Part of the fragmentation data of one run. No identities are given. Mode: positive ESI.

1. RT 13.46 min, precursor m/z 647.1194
# 0-5%
314.9611, 357.0110, 439.0034, 464.8291, 508.8491, 560.9825, 568.8591, 568.9096, 586.8544, 603.0145, 628.9843
# 5-20%
411.0449, 452.9930, 586.8886, 647.1272
# 20-50%
217.0178
# 50-100%
259.0645, 453.0933

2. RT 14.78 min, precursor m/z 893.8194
# 0-5%
323.0975, 324.0950, 575.3794, 576.3746, 592.3657, 594.4004, 699.4854, 816.6308, 816.6641, 833.6147, 835.6166
# 5-20%
59.0629, 828.6627, 846.6722, 876.7232
# 20-50%
858.7067
# 50-100%
893.8228

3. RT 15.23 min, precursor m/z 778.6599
# 0-5%
193.0146, 209.0137, 239.0582, 253.0378, 461.2858, 479.3009, 489.3216, 507.3337, 616.1722, 731.5748
# 5-20%
221.0460, 237.0398, 473.3257, 491.3387, 725.6083
# 20-50%
761.6298
# 50-100%
743.6165, 778.6548

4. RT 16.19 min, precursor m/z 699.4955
# 0-5%
217.0164, 238.9982, 361.0286, 403.0016, 411.0422, 433.0240, 447.2507, 522.1300, 595.1730
# 5-20%
579.5298, 639.1567, 657.1628
# 20-50%
601.5124
# 50-100%
699.4893

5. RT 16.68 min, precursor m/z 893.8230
# 0-5%
323.0963, 324.0983, 340.0905, 592.3725, 593.3896, 833.8639
# 5-20%
59.0627, 576.3807, 699.4867, 828.6630, 846.6729, 876.7228
# 20-50%
858.7096
# 50-100%
893.8265

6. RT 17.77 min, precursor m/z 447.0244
# 0-5%
134.9795, 222.9689, 282.9532, 304.9654, 321.0052, 364.9767, 386.9358
# 5-20%
59.0628, 116.9675, 238.9972, 278.9914, 321.0407, 360.9963, 371.0492, 389.0606, 403.0457
# 50-100%
195.0352, 253.0886

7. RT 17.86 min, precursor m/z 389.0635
# 0-5%
134.9783, 152.9888, 329.0059
# 5-20%
371.0533, 389.0637
# 20-50%
116.9682
# 50-100%
195.0359

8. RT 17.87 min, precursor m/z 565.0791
# 0-5%
116.9679, 268.9488, 295.0027, 310.9971, 353.0438
# 5-20%
329.0068, 565.0789
# 20-50%
195.0353
# 50-100%
371.0532

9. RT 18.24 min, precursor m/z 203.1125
# 0-5%
101.9750, 125.0462, 145.0643, 157.0849, 161.9675, 185.0782, 186.1149
# 5-20%
111.0044, 119.0198, 143.0186, 161.0318, 161.0960, 173.1088, 203.1104
# 20-50%
143.0546, 161.0653
# 50-100%
82.9989, 101.0083

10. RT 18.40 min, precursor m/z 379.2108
# 0-5%
216.9487, 217.0159, 318.9391, 336.9823
# 5-20%
149.0231, 154.9326, 172.9424, 196.9438, 232.9641, 257.0000, 274.9723, 275.0107, 276.9577, 298.9532, 319.0013
# 20-50%
256.9634, 258.9519
# 50-100%
214.9532

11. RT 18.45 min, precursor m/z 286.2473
# 0-5%
59.0891, 96.9570, 109.1018, 135.1172, 165.0037, 184.9709, 184.9981, 203.0044, 215.1778, 226.1806, 233.1551, 251.1631, 269.1747
# 5-20%
251.1985, 269.2477
# 20-50%
269.2099, 286.2476
# 50-100%
59.0629

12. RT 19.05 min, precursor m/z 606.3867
# 0-5%
121.0643, 163.0752, 179.1311, 209.1044, 220.1427, 545.9545, 589.3449
# 5-20%
177.1255, 178.1294, 207.1009, 208.1042, 263.1632, 264.1657, 265.1693, 476.2327, 477.2336, 533.2990
# 50-100%
606.3865

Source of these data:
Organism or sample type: Mus musculus
Run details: material: Plasma; health: diabetic; method: positive ion mode; genotype: db/db diabetic
Data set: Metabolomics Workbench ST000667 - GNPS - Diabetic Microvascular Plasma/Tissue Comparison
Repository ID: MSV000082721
